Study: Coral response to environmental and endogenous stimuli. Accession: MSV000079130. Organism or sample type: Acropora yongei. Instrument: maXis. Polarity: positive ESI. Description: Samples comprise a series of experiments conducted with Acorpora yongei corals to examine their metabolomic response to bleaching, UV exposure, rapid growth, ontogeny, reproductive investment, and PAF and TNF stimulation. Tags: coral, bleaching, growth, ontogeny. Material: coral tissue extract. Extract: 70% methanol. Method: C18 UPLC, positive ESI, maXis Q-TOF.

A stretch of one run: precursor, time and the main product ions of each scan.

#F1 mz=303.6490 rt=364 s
104.106;71
112.988;42
136.932;41
163.013;36
181.025;37
184.072;63
192.954;37
212.237;100
228.979;42
240.098;46

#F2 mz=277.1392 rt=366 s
118.027;41
131.001;100
132.025;32
147.028;36
149.013;48
156.036;80
158.995;26
179.073;22
211.987;30
247.072;22

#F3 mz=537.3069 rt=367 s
104.105;10
157.107;9
179.067;10
183.119;9
261.075;9
277.136;9
355.092;9
367.190;9
489.326;10
537.300;100

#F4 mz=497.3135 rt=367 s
133.104;7
144.104;7
173.081;7
184.073;100
189.166;7
233.226;7
236.148;31
252.061;9
277.073;7
478.359;11

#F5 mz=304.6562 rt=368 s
112.993;23
124.998;26
158.038;24
162.946;24
166.061;30
180.958;28
181.024;34
184.074;100
240.098;91
266.113;20

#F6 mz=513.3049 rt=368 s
129.057;6
173.039;5
184.071;10
234.138;5
293.072;7
387.315;6
417.129;6
435.853;6
465.993;5
513.302;100

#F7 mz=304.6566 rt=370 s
91.053;42
104.105;45
112.989;36
125.001;52
148.027;23
158.043;25
177.027;24
181.025;42
184.072;79
240.098;100

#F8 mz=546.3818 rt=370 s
100.112;9
160.992;11
184.073;100
185.078;17
233.078;9
236.151;12
283.245;9
301.206;9
434.935;10
546.379;40

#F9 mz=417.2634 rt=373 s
119.086;15
136.919;15
150.127;100
151.108;16
151.135;21
173.018;16
216.946;17
224.954;16
285.019;16
417.258;24

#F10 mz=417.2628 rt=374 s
104.102;17
133.067;19
137.131;17
150.127;100
153.064;18
198.970;17
231.041;19
277.161;20
313.194;27
417.262;22

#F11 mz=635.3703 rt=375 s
185.049;15
249.111;14
369.200;100
370.209;23
371.218;47
372.226;22
447.760;18
529.242;17
633.326;19
635.374;15

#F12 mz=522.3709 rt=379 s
107.084;5
178.123;5
184.014;5
184.073;100
233.149;5
236.150;45
237.151;16
347.245;5
417.216;6
504.370;8

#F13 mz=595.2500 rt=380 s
233.201;20
264.972;31
282.986;28
300.995;23
338.995;19
357.031;33
369.235;35
375.028;22
535.228;43
595.242;100

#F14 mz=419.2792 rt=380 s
104.106;91
124.999;45
131.082;47
154.941;52
161.130;44
162.945;100
184.072;65
258.042;47
339.159;70
419.280;62

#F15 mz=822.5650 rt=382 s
215.145;4
431.273;4
445.267;12
446.266;4
457.244;5
501.221;3
504.342;100
505.347;31
506.352;5
512.351;5

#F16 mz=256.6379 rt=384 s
118.921;24
136.929;67
154.941;100
154.973;16
162.944;21
172.956;18
177.126;13
192.955;26
210.968;21
228.976;23

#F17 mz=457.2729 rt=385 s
176.998;10
220.033;9
229.189;9
331.218;9
333.167;21
356.165;9
399.227;16
417.237;100
417.312;10
418.256;13

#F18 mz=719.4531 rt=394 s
165.044;16
184.070;30
193.078;18
371.217;100
372.224;41
373.224;17
389.209;15
391.245;16
521.189;15
569.188;16

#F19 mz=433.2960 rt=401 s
141.093;19
160.984;18
191.081;18
243.061;19
315.160;29
322.049;21
322.128;23
343.152;23
369.137;18
433.291;100

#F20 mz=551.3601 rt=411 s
97.064;12
158.963;12
184.071;30
185.080;20
339.373;10
341.304;16
443.261;11
461.262;29
462.269;18
551.356;100

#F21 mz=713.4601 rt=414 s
266.051;15
347.146;16
363.215;100
364.218;16
367.099;14
367.312;16
373.235;77
375.250;15
387.296;15
457.266;15

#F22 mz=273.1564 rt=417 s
118.919;18
136.931;100
154.941;67
168.160;11
172.951;30
190.959;11
192.958;18
193.968;22
194.975;14
210.961;30

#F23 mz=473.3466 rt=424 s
113.089;17
135.120;17
179.067;17
207.069;17
229.121;18
291.154;19
312.884;17
315.109;18
389.256;17
473.340;100

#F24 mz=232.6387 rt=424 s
101.951;17
137.098;21
166.081;22
173.091;17
175.085;27
179.142;21
184.094;51
188.969;18
193.098;100
221.130;29

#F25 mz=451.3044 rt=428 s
147.039;40
184.071;35
205.117;30
332.200;38
333.199;27
400.261;35
401.256;30
415.281;66
433.293;100
451.300;33

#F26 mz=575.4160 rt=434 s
111.054;10
195.878;9
263.160;9
304.895;9
343.115;9
345.267;9
349.178;9
355.223;10
515.327;10
575.410;100

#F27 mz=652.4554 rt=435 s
121.095;14
184.074;100
202.119;11
282.134;13
311.930;15
341.212;15
385.175;14
392.884;12
525.989;13
547.226;17

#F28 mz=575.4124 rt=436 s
238.086;20
238.169;21
260.956;19
291.089;18
293.154;17
304.920;22
406.331;18
413.260;18
466.005;17
575.410;100

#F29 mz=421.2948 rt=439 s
129.068;19
149.023;27
184.074;32
219.092;19
283.888;21
303.191;19
365.875;20
385.264;18
403.285;100
404.281;59

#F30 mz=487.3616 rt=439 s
108.091;10
234.135;10
287.092;10
354.222;10
363.207;10
367.191;19
368.210;9
403.281;17
440.258;9
487.360;100

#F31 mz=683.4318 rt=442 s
132.100;13
269.950;12
280.698;13
289.157;14
300.101;12
324.913;14
353.208;100
354.211;32
405.160;12
680.479;20

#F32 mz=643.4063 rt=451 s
135.088;11
183.057;8
184.082;7
279.176;7
341.177;100
341.234;12
342.181;22
343.185;8
359.195;13
453.184;8

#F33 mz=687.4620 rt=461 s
165.124;11
184.070;21
195.183;15
243.947;13
353.197;16
355.225;100
356.225;38
359.252;12
378.326;14
527.374;11

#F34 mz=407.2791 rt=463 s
124.998;11
163.155;12
167.145;11
173.000;14
205.152;11
281.171;25
295.147;39
296.159;19
373.221;10
407.274;100

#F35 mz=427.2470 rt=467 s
137.057;6
139.082;5
158.968;5
167.099;5
189.015;10
205.015;5
301.143;35
315.120;15
381.735;5
427.245;100

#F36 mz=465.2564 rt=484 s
135.002;14
161.050;14
264.162;14
294.320;14
334.886;16
365.244;16
369.215;14
387.231;15
447.240;100
448.252;27

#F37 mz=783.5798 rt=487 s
184.070;53
200.950;16
288.924;18
303.116;18
304.903;15
327.045;17
385.275;15
403.284;100
404.293;27
467.808;15

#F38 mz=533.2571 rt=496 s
192.984;9
317.176;9
476.214;10
477.247;9
489.267;12
505.263;10
515.245;100
516.248;49
517.245;12
533.254;90

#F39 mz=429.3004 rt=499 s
131.002;11
142.014;13
175.153;16
184.067;17
333.243;13
389.301;13
411.287;100
412.288;75
427.331;19
429.302;17

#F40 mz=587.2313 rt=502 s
114.100;9
371.268;7
396.132;7
484.224;7
499.198;9
500.199;7
511.206;14
543.228;17
544.237;10
587.227;100

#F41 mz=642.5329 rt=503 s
146.057;19
302.958;17
303.284;17
353.266;17
377.228;22
415.272;23
486.866;17
529.503;18
639.559;20
642.530;100

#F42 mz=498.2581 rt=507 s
220.064;27
313.148;32
331.160;31
331.241;38
341.177;94
347.137;100
361.160;56
417.220;29
493.290;26
498.254;51

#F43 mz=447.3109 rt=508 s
167.032;18
379.175;17
383.189;16
385.281;16
390.819;18
403.283;16
415.284;37
416.277;16
417.306;34
447.306;100

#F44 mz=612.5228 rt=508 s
177.165;10
184.890;10
185.079;10
195.168;17
196.170;10
295.081;11
297.207;42
448.809;12
610.499;12
612.518;100

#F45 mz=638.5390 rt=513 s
107.968;15
177.163;14
199.176;14
278.150;14
284.912;14
297.205;16
298.201;15
341.363;14
362.916;14
638.533;100

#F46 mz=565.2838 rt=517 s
158.965;37
159.968;18
179.104;18
194.089;21
253.114;21
295.157;18
515.245;29
547.273;33
562.886;19
565.285;100

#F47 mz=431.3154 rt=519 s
140.144;17
158.963;20
184.076;22
254.020;16
343.188;14
388.247;15
413.300;100
414.303;36
429.328;15
431.309;18

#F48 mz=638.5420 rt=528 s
144.104;76
149.133;100
151.151;75
242.940;60
243.142;66
256.114;65
280.148;77
295.193;92
358.848;69
471.822;78

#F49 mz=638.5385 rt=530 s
149.136;17
151.146;18
173.128;12
197.082;14
215.105;13
226.949;13
284.921;12
295.193;23
355.248;13
638.531;100

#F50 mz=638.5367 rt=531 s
110.110;23
151.146;38
193.111;20
193.156;70
232.915;18
237.104;21
249.253;18
295.186;30
390.871;18
638.533;100

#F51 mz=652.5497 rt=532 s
151.113;18
189.165;16
207.176;27
243.945;15
263.118;15
297.896;15
326.199;15
397.312;15
523.228;18
652.548;100

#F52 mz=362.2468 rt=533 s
104.971;9
149.023;17
158.959;11
177.134;8
179.145;7
233.059;10
261.188;10
263.141;10
273.099;8
362.243;100

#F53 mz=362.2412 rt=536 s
123.043;11
158.964;23
165.804;11
191.078;11
239.103;13
265.188;10
291.055;13
349.180;9
360.233;10
362.238;100

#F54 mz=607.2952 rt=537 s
169.101;14
175.145;12
194.119;13
200.952;29
201.158;12
310.923;13
404.928;17
575.263;15
605.385;14
607.295;100

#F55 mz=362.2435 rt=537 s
47.945;16
90.975;18
121.101;23
122.979;16
148.078;15
158.963;35
179.142;19
213.028;20
317.147;16
362.242;100

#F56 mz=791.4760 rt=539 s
184.071;38
418.304;19
515.266;19
605.482;20
729.068;18
729.479;46
730.473;26
788.551;41
789.554;43
791.465;100

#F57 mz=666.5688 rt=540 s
109.095;16
124.051;19
135.118;18
174.955;16
175.954;21
252.895;16
297.203;30
312.307;17
603.471;19
666.562;100

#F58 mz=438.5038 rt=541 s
107.965;4
168.932;4
179.136;3
214.252;3
215.258;3
242.283;4
305.176;4
364.284;6
434.038;3
438.502;100

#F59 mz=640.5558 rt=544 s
177.159;16
238.898;15
241.145;19
297.207;48
320.170;16
396.138;16
500.480;23
501.486;20
518.491;67
640.547;100

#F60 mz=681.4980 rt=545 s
164.007;52
417.291;30
540.475;91
540.527;32
541.479;100
542.469;28
558.477;54
638.451;86
639.451;41
681.490;86

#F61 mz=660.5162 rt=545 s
262.252;46
263.256;9
280.263;7
500.483;57
501.488;14
502.486;6
518.492;100
519.491;43
520.501;11
598.455;11

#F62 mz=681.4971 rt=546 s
164.007;25
200.953;17
216.918;14
500.482;14
540.475;100
541.477;35
542.478;23
638.456;62
639.463;23
681.491;38

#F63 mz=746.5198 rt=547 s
184.077;10
200.952;15
263.205;8
335.242;9
336.929;16
402.329;8
461.244;9
707.139;10
715.807;10
746.521;100

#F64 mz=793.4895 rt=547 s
184.075;51
409.277;18
517.293;30
541.909;20
703.455;18
704.487;18
730.481;21
789.563;23
791.465;18
793.491;100

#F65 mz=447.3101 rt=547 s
209.081;16
243.937;17
357.198;19
361.277;32
385.270;16
398.363;16
400.258;29
415.284;100
419.314;16
447.312;28

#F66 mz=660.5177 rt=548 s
262.251;54
263.259;27
280.268;12
500.481;89
501.487;27
518.493;100
519.496;26
520.493;14
598.471;20
641.503;13

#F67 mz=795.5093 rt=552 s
133.082;24
158.959;25
184.072;100
211.149;23
240.183;20
386.874;18
421.229;18
446.900;20
591.855;19
793.476;39

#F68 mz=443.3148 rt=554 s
164.937;13
179.145;13
185.123;16
269.140;13
332.309;18
357.229;13
411.284;100
412.297;28
414.305;16
443.308;43

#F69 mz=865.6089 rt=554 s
226.953;11
393.299;73
394.303;14
413.267;11
443.310;11
466.267;13
495.299;100
496.302;23
523.605;12
734.813;10

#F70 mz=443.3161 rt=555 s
150.124;10
177.129;9
294.215;10
333.227;11
367.164;10
389.306;10
411.290;100
412.287;38
413.292;23
443.313;62

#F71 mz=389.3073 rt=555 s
123.079;61
133.104;27
135.080;20
135.118;21
149.023;63
149.132;21
167.141;18
179.143;100
180.145;19
333.244;22

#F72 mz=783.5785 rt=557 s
184.073;81
185.079;17
226.952;15
393.299;100
394.296;22
395.305;21
413.266;73
414.263;19
764.561;14
765.564;14

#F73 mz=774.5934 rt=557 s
107.966;18
174.956;18
226.955;21
285.941;16
336.921;18
363.261;18
394.303;21
437.875;16
472.117;19
774.586;100

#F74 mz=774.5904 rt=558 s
107.968;18
200.953;18
226.953;32
353.924;16
362.921;25
464.337;19
505.598;20
657.290;16
730.650;17
774.583;100

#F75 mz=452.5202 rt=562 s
95.086;12
162.909;10
165.167;13
182.917;14
185.887;11
249.112;10
256.296;21
259.137;13
324.178;11
452.519;100

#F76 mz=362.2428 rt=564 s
90.984;53
95.088;45
106.071;42
107.083;64
122.972;45
123.080;93
158.963;100
177.125;94
179.143;62
180.143;47

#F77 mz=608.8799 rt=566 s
159.978;19
200.956;100
215.118;15
237.101;19
239.094;18
277.168;14
336.914;17
408.279;14
453.210;15
605.447;14

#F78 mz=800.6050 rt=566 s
104.111;6
133.108;8
184.074;11
226.949;21
326.903;7
378.917;6
472.419;6
745.476;8
765.482;7
800.604;100

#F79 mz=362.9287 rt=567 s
119.085;30
123.082;37
147.125;29
151.106;29
151.147;28
158.963;100
205.163;36
226.946;44
239.186;32
349.158;28

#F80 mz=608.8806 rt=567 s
107.970;18
132.985;33
200.951;100
216.923;17
226.952;21
235.132;20
239.122;16
252.889;16
336.930;21
404.952;19

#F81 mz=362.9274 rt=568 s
90.978;13
150.124;16
158.963;100
197.942;16
206.151;13
226.952;37
243.059;15
277.169;26
361.140;15
361.242;45

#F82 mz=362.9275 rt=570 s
108.051;15
158.964;100
179.140;26
193.162;15
226.953;23
255.202;15
291.151;17
336.192;15
361.164;15
361.241;30

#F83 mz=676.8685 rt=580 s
200.953;100
226.952;26
270.968;29
336.927;34
337.922;20
349.946;27
384.785;18
404.912;38
432.299;20
477.855;19

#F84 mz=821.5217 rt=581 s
226.947;36
242.915;15
268.940;15
294.941;15
413.276;17
414.875;19
478.854;19
608.870;16
763.514;24
821.519;100

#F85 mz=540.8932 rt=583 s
123.043;18
158.962;29
197.970;13
200.861;15
200.950;100
226.952;14
268.862;14
292.002;16
341.936;19
358.889;16

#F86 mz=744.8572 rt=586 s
200.950;57
268.945;18
281.109;19
336.926;100
337.938;17
404.912;27
434.860;20
441.283;20
448.938;20
474.913;20

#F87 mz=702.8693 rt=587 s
123.947;16
151.072;14
200.952;16
226.951;100
265.970;13
294.941;27
362.928;16
429.849;16
430.836;22
430.904;15

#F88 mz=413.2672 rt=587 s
140.081;20
150.126;100
162.132;12
182.952;23
184.901;15
189.015;17
217.983;11
280.189;17
343.148;15
411.470;8

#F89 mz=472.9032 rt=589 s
120.065;28
135.000;27
137.131;24
197.078;27
200.951;100
226.965;29
270.939;29
336.840;28
429.271;25
457.423;28

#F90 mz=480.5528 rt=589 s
107.965;15
126.133;17
149.953;20
158.965;20
162.947;16
200.952;16
220.934;23
255.281;16
256.306;20
480.548;100

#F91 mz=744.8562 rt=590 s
158.963;16
184.070;17
200.952;100
226.953;19
234.096;21
253.979;17
327.120;16
336.926;47
472.887;17
708.792;16

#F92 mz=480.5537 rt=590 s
121.099;6
122.104;6
158.970;6
194.128;6
200.951;7
219.092;6
265.143;5
414.260;6
427.167;6
480.550;100

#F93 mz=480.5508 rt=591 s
175.952;9
200.180;9
223.125;11
231.908;10
232.915;13
242.290;12
249.184;11
407.322;10
463.499;9
480.547;100

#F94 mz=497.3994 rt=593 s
90.977;13
158.965;62
159.966;13
223.051;8
226.123;8
226.952;72
337.810;9
391.218;10
495.304;16
497.398;100

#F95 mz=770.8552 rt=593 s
158.964;49
184.079;39
226.951;100
227.166;21
265.967;19
319.160;19
352.898;18
362.925;62
376.983;19
430.911;41

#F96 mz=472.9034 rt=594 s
200.951;100
201.046;12
204.062;11
243.034;11
244.968;12
271.976;13
336.931;14
387.336;12
413.358;12
433.265;14

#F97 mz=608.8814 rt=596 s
183.063;14
200.953;100
226.950;19
249.158;15
252.876;18
268.938;12
335.808;14
351.206;13
393.295;12
466.173;13

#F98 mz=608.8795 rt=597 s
135.000;9
158.963;17
200.951;100
269.023;14
270.979;10
320.862;9
336.930;15
378.902;9
535.826;9
570.796;9

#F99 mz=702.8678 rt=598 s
158.966;16
200.949;24
226.953;100
228.950;16
243.948;18
280.896;16
292.889;15
294.938;39
362.930;57
430.921;24

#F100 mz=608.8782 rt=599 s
107.961;8
200.951;100
226.950;25
233.913;8
263.202;9
268.934;10
336.928;14
366.946;8
404.924;8
519.365;7

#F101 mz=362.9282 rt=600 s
90.976;54
97.064;50
104.965;55
152.142;64
158.963;62
159.116;54
226.948;100
230.066;52
238.252;55
318.144;49

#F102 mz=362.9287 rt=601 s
153.047;12
158.963;100
159.963;22
179.141;13
193.158;11
226.950;98
230.055;28
230.087;11
271.079;13
361.244;28

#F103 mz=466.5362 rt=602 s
101.061;10
135.009;10
176.081;9
177.046;9
193.075;9
293.130;9
355.069;9
407.306;9
458.040;8
466.531;100

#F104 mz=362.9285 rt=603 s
90.977;36
95.088;37
104.963;43
129.993;42
137.061;38
158.963;100
219.151;41
230.064;55
282.081;37
347.286;38

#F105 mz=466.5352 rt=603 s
107.966;14
142.157;10
158.958;9
160.134;11
197.979;11
226.951;12
242.288;10
243.288;12
315.222;9
466.534;100

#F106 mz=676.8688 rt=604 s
200.952;100
226.952;43
236.903;8
243.938;16
268.934;12
270.981;11
294.941;13
336.930;38
381.299;8
388.869;10

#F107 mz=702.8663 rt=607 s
158.964;31
226.953;100
294.937;16
323.145;21
362.928;44
430.918;19
482.816;18
631.452;18
643.607;19
669.989;17

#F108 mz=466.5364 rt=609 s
107.966;10
128.951;14
158.966;13
184.890;10
234.818;15
237.110;9
237.135;10
262.924;12
268.295;10
466.534;100

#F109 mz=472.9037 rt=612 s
158.965;30
184.890;15
197.970;12
200.951;100
226.951;16
259.056;14
336.917;13
356.015;13
470.250;14
471.341;14

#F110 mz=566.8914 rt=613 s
90.977;14
158.963;71
204.993;11
226.951;100
227.955;16
235.141;17
249.181;13
269.137;11
386.262;11
563.860;13

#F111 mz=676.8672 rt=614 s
125.020;14
200.952;100
201.957;14
226.953;34
230.238;16
280.894;14
304.989;14
320.862;14
336.928;35
449.228;15

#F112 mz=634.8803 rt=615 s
158.960;29
226.953;100
236.906;16
268.951;15
276.924;15
294.944;36
299.196;15
325.175;14
329.319;17
395.331;15

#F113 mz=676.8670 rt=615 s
95.084;15
158.960;14
183.157;12
200.952;100
226.952;22
268.956;14
336.928;43
337.927;12
404.910;19
425.126;13

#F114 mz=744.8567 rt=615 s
129.993;16
158.966;15
200.953;100
226.951;63
243.942;13
265.972;15
268.967;13
288.055;14
336.928;43
404.900;36

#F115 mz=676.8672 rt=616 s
173.121;16
200.952;100
226.952;29
294.942;16
301.216;17
321.861;15
326.904;15
336.932;34
367.240;19
393.296;14

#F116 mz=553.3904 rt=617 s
158.963;18
212.974;18
263.200;16
280.913;16
294.305;16
313.177;100
313.868;18
368.963;16
505.242;16
550.316;18

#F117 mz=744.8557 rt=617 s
132.987;16
158.969;19
193.085;18
200.953;100
226.953;58
336.925;67
387.901;16
388.851;16
404.920;21
446.909;16

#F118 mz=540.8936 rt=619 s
109.060;17
185.879;14
200.951;100
268.856;13
270.867;17
280.082;14
349.069;14
405.173;14
459.225;13
516.344;13
